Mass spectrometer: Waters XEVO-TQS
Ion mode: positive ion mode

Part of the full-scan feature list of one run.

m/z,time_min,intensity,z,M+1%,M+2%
240.031,2.42,3.8e7,-,-,-
240.351,2.42,3.3e7,-,-,-
239.775,2.42,3.2e7,-,-,-
239.711,2.42,2.7e7,-,-,-
288.163,2.51,3.6e7,-,-,-
288.291,2.51,3.2e7,-,-,-
288.035,2.53,3.7e7,-,-,-
287.843,2.53,3.5e7,-,-,-
709.061,2.53,3.2e7,-,-,-
288.227,2.55,3.7e7,-,-,-
760.457,2.55,2.7e7,-,-,-
288.099,2.57,3.8e7,-,-,-
287.971,2.57,3.6e7,-,-,-
287.779,2.57,3.4e7,-,-,-
287.907,2.57,3.2e7,-,-,-
288.355,2.59,3.1e7,-,-,-
686.403,2.63,2.8e7,-,-,-
686.467,2.80,2.8e7,-,-,-
326.758,2.89,3.8e7,-,-,-
362.537,2.91,4.0e7,-,-,-
686.403,2.91,3.6e7,-,-,-
760.329,2.97,3.6e7,-,-,-
760.073,2.99,4.5e7,-,-,-
760.137,3.01,4.2e7,-,-,-
327.014,3.01,4.0e7,-,-,-
760.201,3.03,4.0e7,-,-,-
326.566,3.03,4.0e7,-,-,-
760.265,3.08,3.6e7,-,-,-
831.375,3.12,5.0e7,-,-,-
326.950,3.12,4.0e7,-,-,-
612.285,3.16,4.8e7,-,-,-
612.157,3.22,5.8e7,-,-,-
831.439,3.22,5.3e7,-,-,-
535.351,3.22,4.9e7,-,-,-
831.311,3.22,4.8e7,-,-,-
686.339,3.22,4.2e7,-,-,-
326.502,3.24,4.3e7,-,-,-
239.903,3.24,4.3e7,-,-,-
326.374,3.24,4.0e7,-,-,-
326.822,3.24,3.9e7,-,-,-
239.839,3.26,4.2e7,-,-,-
712.069,3.27,6.2e7,-,-,-
240.031,3.27,4.6e7,-,-,-
326.438,3.27,4.5e7,-,-,-
535.479,3.29,5.8e7,-,-,-
535.607,3.31,6.1e7,-,-,-
535.415,3.31,5.4e7,-,-,-
612.221,3.33,5.3e7,-,-,-
535.799,3.35,6.5e7,-,-,-
359.465,3.35,6.0e7,-,-,-
609.213,3.35,5.9e7,-,-,-
751.880,3.37,1.3e8,-,-,-
751.752,3.37,1.3e8,-,-,-
751.688,3.37,1.3e8,-,-,-
751.624,3.37,1.3e8,-,-,-
751.496,3.37,1.3e8,-,-,-
751.560,3.37,1.3e8,-,-,-
135.959,3.37,7.2e7,-,-,-
136.087,3.37,6.7e7,-,-,-
136.151,3.37,6.5e7,-,-,-
536.055,3.37,6.1e7,-,-,-
536.247,3.37,4.6e7,-,-,-
240.095,3.37,4.5e7,-,-,-
239.967,3.37,4.5e7,-,-,-
751.944,3.39,1.3e8,-,-,-
751.816,3.39,1.3e8,-,-,-
752.008,3.39,1.3e8,-,-,-
827.790,3.39,8.9e7,-,-,-
827.662,3.39,8.5e7,-,-,-
827.726,3.39,8.2e7,-,-,-
827.918,3.39,8.1e7,-,-,-
827.982,3.39,7.9e7,-,-,-
827.470,3.39,7.9e7,-,-,-
535.927,3.39,6.8e7,-,-,-
535.671,3.39,6.8e7,-,-,-
828.110,3.39,6.7e7,-,-,-
535.735,3.39,6.6e7,-,-,-
535.991,3.39,6.6e7,-,-,-
536.119,3.39,5.7e7,-,-,-
536.183,3.39,5.1e7,-,-,-
334.567,3.39,4.6e7,-,-,-
240.287,3.39,4.6e7,-,-,-
240.159,3.39,4.5e7,-,-,-
240.223,3.39,4.4e7,-,-,-
751.432,3.41,1.3e8,-,-,-
751.368,3.41,1.3e8,-,-,-
751.304,3.41,1.3e8,-,-,-
752.072,3.41,1.3e8,-,-,-
752.200,3.41,1.3e8,-,-,-
752.136,3.41,1.3e8,-,-,-
535.863,3.41,6.6e7,-,-,-
535.543,3.41,6.0e7,-,-,-
513.589,3.41,5.0e7,-,-,-
752.264,3.43,1.3e8,-,-,-
752.328,3.43,1.3e8,-,-,-
752.968,3.43,1.3e8,-,-,-
751.240,3.43,1.3e8,-,-,-
752.904,3.43,1.3e8,-,-,-
752.840,3.43,1.3e8,-,-,-
752.776,3.43,1.3e8,-,-,-
752.712,3.43,1.3e8,-,-,-
752.648,3.43,1.3e8,-,-,-
752.584,3.43,1.3e8,-,-,-
752.520,3.43,1.3e8,-,-,-
752.456,3.43,1.3e8,-,-,-
752.392,3.43,1.3e8,-,-,-
753.224,3.45,1.3e8,-,-,-
753.160,3.45,1.3e8,-,-,-
753.096,3.45,1.3e8,-,-,-
753.032,3.45,1.3e8,-,-,-
751.176,3.45,1.3e8,-,-,-
753.288,3.45,1.3e8,-,-,-
753.352,3.45,1.3e8,-,-,-
753.416,3.45,1.3e8,-,-,-
753.480,3.45,1.2e8,-,-,-
751.112,3.45,1.2e8,-,-,-
753.608,3.45,1.1e8,-,-,-
753.544,3.45,1.1e8,-,-,-
753.672,3.45,1.1e8,-,-,-
753.736,3.45,1.1e8,-,-,-
753.800,3.45,1.1e8,-,-,-
753.864,3.45,9.6e7,-,-,-
753.928,3.45,9.2e7,-,-,-
753.992,3.45,9.0e7,-,-,-
754.056,3.45,8.5e7,-,-,-
714.949,3.54,1.3e8,-,-,-
714.885,3.54,1.3e8,-,-,-
714.373,3.54,1.3e8,-,-,-
714.437,3.54,1.3e8,-,-,-
714.757,3.54,1.3e8,-,-,-
714.693,3.54,1.3e8,-,-,-
714.629,3.54,1.3e8,-,-,-
714.565,3.54,1.3e8,-,-,-
714.821,3.54,1.3e8,-,-,-
714.501,3.54,1.3e8,-,-,-
715.205,3.56,1.3e8,-,-,-
715.077,3.56,1.3e8,-,-,-
715.013,3.56,1.3e8,-,-,-
714.309,3.56,1.3e8,-,-,-
714.245,3.56,1.3e8,-,-,-
715.653,3.56,1.1e8,-,-,-
715.909,3.56,1.1e8,-,-,-
716.037,3.56,8.9e7,-,-,-
716.101,3.56,7.8e7,-,-,-
716.229,3.56,6.0e7,-,-,-
716.293,3.56,4.7e7,-,-,-
362.537,3.56,3.9e7,-,-,-
715.141,3.58,1.3e8,-,-,-
715.269,3.58,1.3e8,-,-,-
715.333,3.58,1.3e8,-,-,-
715.461,3.58,1.2e8,-,-,-
715.717,3.58,1.2e8,-,-,-
715.397,3.58,1.2e8,-,-,-
715.525,3.58,1.2e8,-,-,-
715.589,3.58,1.1e8,-,-,-
715.781,3.58,1.1e8,-,-,-
714.181,3.58,1.1e8,-,-,-
715.845,3.58,1.1e8,-,-,-
715.973,3.58,1.0e8,-,-,-
716.165,3.58,6.5e7,-,-,-
714.117,3.58,6.2e7,-,-,-
716.357,3.58,4.1e7,-,-,-
733.447,3.58,4.0e7,-,-,-
760.201,3.58,3.8e7,-,-,-
202.076,3.60,1.2e8,-,-,-
202.140,3.60,1.1e8,-,-,-
201.948,3.60,1.0e8,-,-,-
201.820,3.60,1.0e8,-,-,-
202.204,3.60,1.0e8,-,-,-
202.268,3.60,1.0e8,-,-,-
201.884,3.60,1.0e8,-,-,-
202.012,3.60,1.0e8,-,-,-
201.692,3.60,9.8e7,-,-,-
201.756,3.60,9.5e7,-,-,-
202.332,3.60,7.9e7,-,-,-
201.628,3.60,7.3e7,-,-,-
733.319,3.66,5.0e7,-,-,-
733.383,3.66,4.0e7,-,-,-
751.304,3.77,5.9e7,-,-,-
752.136,3.77,5.6e7,-,-,-
751.240,3.77,5.1e7,-,-,-
752.200,3.77,4.9e7,-,-,-
752.264,3.77,4.4e7,-,-,-
737.735,3.83,3.8e7,-,-,-
737.543,3.83,3.8e7,-,-,-
750.856,3.85,3.7e7,-,-,-
737.863,3.90,3.7e7,-,-,-
750.792,3.94,3.8e7,-,-,-
327.142,4.00,4.1e7,-,-,-
760.329,4.13,3.2e7,-,-,-
733.895,4.17,3.9e7,-,-,-
831.247,4.17,3.3e7,-,-,-
359.465,4.19,5.4e7,-,-,-
148.120,4.25,4.7e7,-,-,-
240.223,4.25,3.6e7,-,-,-
239.967,4.25,3.4e7,-,-,-
686.403,4.25,3.2e7,-,-,-
147.992,4.26,5.3e7,-,-,-
147.928,4.26,4.9e7,-,-,-
148.184,4.26,4.8e7,-,-,-
147.864,4.26,4.6e7,-,-,-
148.056,4.26,4.6e7,-,-,-
147.736,4.26,4.6e7,-,-,-
147.800,4.26,4.4e7,-,-,-
147.608,4.26,4.1e7,-,-,-
240.287,4.28,3.1e7,-,-,-
834.063,4.40,3.1e7,-,-,-
326.310,4.40,2.9e7,-,-,-
733.959,4.42,3.5e7,-,-,-
609.213,4.46,3.2e7,-,-,-
729.990,4.47,5.2e7,-,-,-
612.221,4.49,2.8e7,-,-,-
240.223,4.51,3.4e7,-,-,-
362.537,4.59,3.0e7,-,-,-
459.633,4.59,2.9e7,-,-,-
757.193,4.63,3.2e7,-,-,-
239.967,4.66,3.0e7,-,-,-
760.329,4.68,3.3e7,-,-,-
239.839,4.68,2.7e7,-,-,-
734.023,4.70,3.0e7,-,-,-
694.340,4.72,2.9e7,-,-,-
240.287,4.74,3.2e7,-,-,-
535.863,4.74,2.9e7,-,-,-
686.403,4.76,3.2e7,-,-,-
104.212,4.86,1.3e8,-,-,-
104.084,4.86,1.3e8,-,-,-
104.020,4.86,1.3e8,-,-,-
103.892,4.86,1.3e8,-,-,-
103.828,4.86,1.3e8,-,-,-
103.764,4.86,1.3e8,-,-,-
103.572,4.86,1.1e8,-,-,-
104.148,4.87,1.3e8,-,-,-
103.956,4.87,1.3e8,-,-,-
103.700,4.87,1.3e8,-,-,-
104.276,4.87,1.3e8,-,-,-
103.636,4.87,1.3e8,-,-,-
104.340,4.87,9.0e7,-,-,-
103.508,4.87,7.4e7,-,-,-
104.404,4.87,3.9e7,-,-,-
757.193,4.91,3.2e7,-,-,-
459.633,5.03,3.2e7,-,-,-
714.885,5.03,2.9e7,-,-,-
714.757,5.08,3.1e7,-,-,-
609.213,5.10,3.2e7,-,-,-
760.329,5.14,3.1e7,-,-,-
535.799,5.14,2.8e7,-,-,-
714.565,5.20,3.2e7,-,-,-
714.821,5.22,3.1e7,-,-,-
513.589,5.24,3.9e7,-,-,-
686.595,5.25,2.8e7,-,-,-
686.467,5.25,2.8e7,-,-,-
686.403,5.29,3.3e7,-,-,-
686.531,5.33,3.0e7,-,-,-
535.863,5.35,3.1e7,-,-,-
831.247,5.39,3.5e7,-,-,-
239.839,5.39,3.0e7,-,-,-
714.885,5.39,2.8e7,-,-,-
733.639,5.43,4.4e7,-,-,-
834.255,5.43,2.8e7,-,-,-
733.895,5.45,4.0e7,-,-,-
327.206,5.52,2.9e7,-,-,-
686.531,5.58,3.1e7,-,-,-
362.537,5.60,3.2e7,-,-,-
714.629,5.60,3.1e7,-,-,-
459.633,5.62,2.9e7,-,-,-
535.863,5.62,2.8e7,-,-,-
686.723,5.62,2.8e7,-,-,-
612.285,5.67,3.1e7,-,-,-
834.191,5.67,2.9e7,-,-,-
609.213,5.73,3.4e7,-,-,-
760.393,5.75,2.8e7,-,-,-
734.023,5.81,3.0e7,-,-,-
714.757,5.86,3.1e7,-,-,-
327.206,5.88,3.0e7,-,-,-
714.821,5.90,2.9e7,-,-,-
694.340,5.96,3.2e7,-,-,-
714.885,5.96,2.9e7,-,-,-
760.585,6.00,3.0e7,-,-,-
239.839,6.05,3.1e7,-,-,-
515.701,6.07,3.6e7,-,-,-
757.193,6.09,3.1e7,-,-,-
686.595,6.11,3.0e7,-,-,-
240.351,6.11,2.9e7,-,-,-
240.031,6.13,3.4e7,-,-,-
612.221,6.26,3.0e7,-,-,-
459.633,6.30,3.1e7,-,-,-
834.191,6.30,3.0e7,-,-,-
240.351,6.30,3.0e7,-,-,-
535.607,6.34,2.7e7,-,-,-
535.735,6.36,2.7e7,-,-,-
326.310,6.42,3.0e7,-,-,-
694.340,6.42,2.9e7,-,-,-
239.903,6.44,3.2e7,-,-,-
714.565,6.44,2.8e7,-,-,-
733.959,6.45,3.7e7,-,-,-
760.329,6.45,3.4e7,-,-,-
734.023,6.55,3.2e7,-,-,-
760.393,6.55,3.2e7,-,-,-
760.649,6.55,3.0e7,-,-,-
239.839,6.61,3.0e7,-,-,-
757.193,6.74,3.1e7,-,-,-
760.457,6.74,3.0e7,-,-,-
709.061,6.74,2.9e7,-,-,-
760.713,6.76,3.0e7,-,-,-
834.127,6.82,3.2e7,-,-,-
733.767,6.84,4.3e7,-,-,-
734.023,6.85,3.0e7,-,-,-
612.221,6.87,3.3e7,-,-,-
714.757,6.87,2.9e7,-,-,-
535.863,6.87,2.8e7,-,-,-
609.213,6.95,3.1e7,-,-,-
686.467,7.03,2.9e7,-,-,-
126.102,7.06,8.6e7,-,-,-
126.166,7.06,6.9e7,-,-,-
126.230,7.06,4.6e7,-,-,-
125.910,7.08,9.4e7,-,-,-
125.974,7.08,9.3e7,-,-,-
125.782,7.08,9.2e7,-,-,-
757.193,7.08,3.3e7,-,-,-
125.846,7.10,9.7e7,-,-,-
125.718,7.10,8.9e7,-,-,-
125.654,7.10,8.9e7,-,-,-
125.590,7.10,8.6e7,-,-,-
125.526,7.10,7.8e7,-,-,-
125.462,7.10,6.8e7,-,-,-
125.398,7.10,6.0e7,-,-,-
834.127,7.10,2.9e7,-,-,-
126.038,7.12,9.1e7,-,-,-
239.967,7.14,3.4e7,-,-,-
686.403,7.18,2.9e7,-,-,-
612.221,7.20,3.0e7,-,-,-
513.589,7.25,3.5e7,-,-,-
240.287,7.33,3.4e7,-,-,-
760.393,7.44,3.0e7,-,-,-
757.193,7.50,3.0e7,-,-,-
834.255,7.50,2.7e7,-,-,-
694.340,7.52,3.2e7,-,-,-
834.127,7.54,3.0e7,-,-,-
326.310,7.56,3.0e7,-,-,-
612.221,7.62,3.3e7,-,-,-
714.629,7.65,2.9e7,-,-,-
686.659,7.67,2.9e7,-,-,-
239.839,7.73,3.0e7,-,-,-
535.671,7.77,2.9e7,-,-,-
686.531,7.77,2.8e7,-,-,-
686.595,7.79,2.8e7,-,-,-
709.061,7.81,3.4e7,-,-,-
239.967,7.81,3.1e7,-,-,-
686.403,7.84,3.1e7,-,-,-
712.325,7.84,2.8e7,-,-,-
459.633,7.88,3.1e7,-,-,-
714.821,7.88,2.9e7,-,-,-
609.213,7.92,3.0e7,-,-,-
535.799,7.94,2.9e7,-,-,-
535.927,7.98,3.1e7,-,-,-
757.193,8.00,3.0e7,-,-,-
513.589,8.02,3.7e7,-,-,-
239.903,8.03,3.1e7,-,-,-
327.206,8.07,3.0e7,-,-,-
734.023,8.09,2.9e7,-,-,-
686.723,8.11,2.9e7,-,-,-
714.821,8.17,2.6e7,-,-,-
757.193,8.28,2.9e7,-,-,-
326.310,8.30,3.2e7,-,-,-
714.629,8.38,2.7e7,-,-,-
760.585,8.40,2.7e7,-,-,-
714.757,8.42,2.8e7,-,-,-
694.340,8.43,3.1e7,-,-,-
686.723,8.43,2.9e7,-,-,-
686.467,8.49,3.1e7,-,-,-
326.310,8.49,3.1e7,-,-,-
734.023,8.53,3.0e7,-,-,-
760.521,8.57,3.0e7,-,-,-
760.585,8.61,2.8e7,-,-,-
459.633,8.64,3.1e7,-,-,-
834.191,8.64,2.9e7,-,-,-
239.839,8.66,3.0e7,-,-,-
612.285,8.70,2.9e7,-,-,-
535.735,8.74,2.9e7,-,-,-
714.693,8.82,3.1e7,-,-,-
714.629,8.87,2.8e7,-,-,-
686.531,8.89,2.9e7,-,-,-
612.221,8.91,3.5e7,-,-,-
734.023,8.93,3.1e7,-,-,-
535.863,8.95,2.8e7,-,-,-
686.787,8.95,2.7e7,-,-,-
714.821,8.97,2.8e7,-,-,-
535.991,8.97,2.7e7,-,-,-
686.595,8.99,3.0e7,-,-,-
686.723,9.04,3.0e7,-,-,-
760.393,9.08,3.1e7,-,-,-
535.735,9.10,2.9e7,-,-,-
535.799,9.10,2.9e7,-,-,-
459.633,9.10,2.9e7,-,-,-
612.221,9.18,3.1e7,-,-,-
714.693,9.18,2.9e7,-,-,-
714.565,9.18,2.9e7,-,-,-
535.607,9.18,2.7e7,-,-,-
240.351,9.23,2.9e7,-,-,-
686.851,9.25,2.7e7,-,-,-
239.839,9.27,3.0e7,-,-,-
535.735,9.31,2.8e7,-,-,-
760.393,9.33,2.9e7,-,-,-
760.585,9.37,2.9e7,-,-,-
515.701,9.39,3.2e7,-,-,-
757.193,9.42,3.1e7,-,-,-
714.821,9.44,3.0e7,-,-,-
734.023,9.48,3.1e7,-,-,-
714.629,9.52,2.8e7,-,-,-
612.221,9.54,3.2e7,-,-,-
834.191,9.54,3.0e7,-,-,-
535.799,9.61,2.9e7,-,-,-
760.393,9.63,3.0e7,-,-,-
535.863,9.67,2.7e7,-,-,-
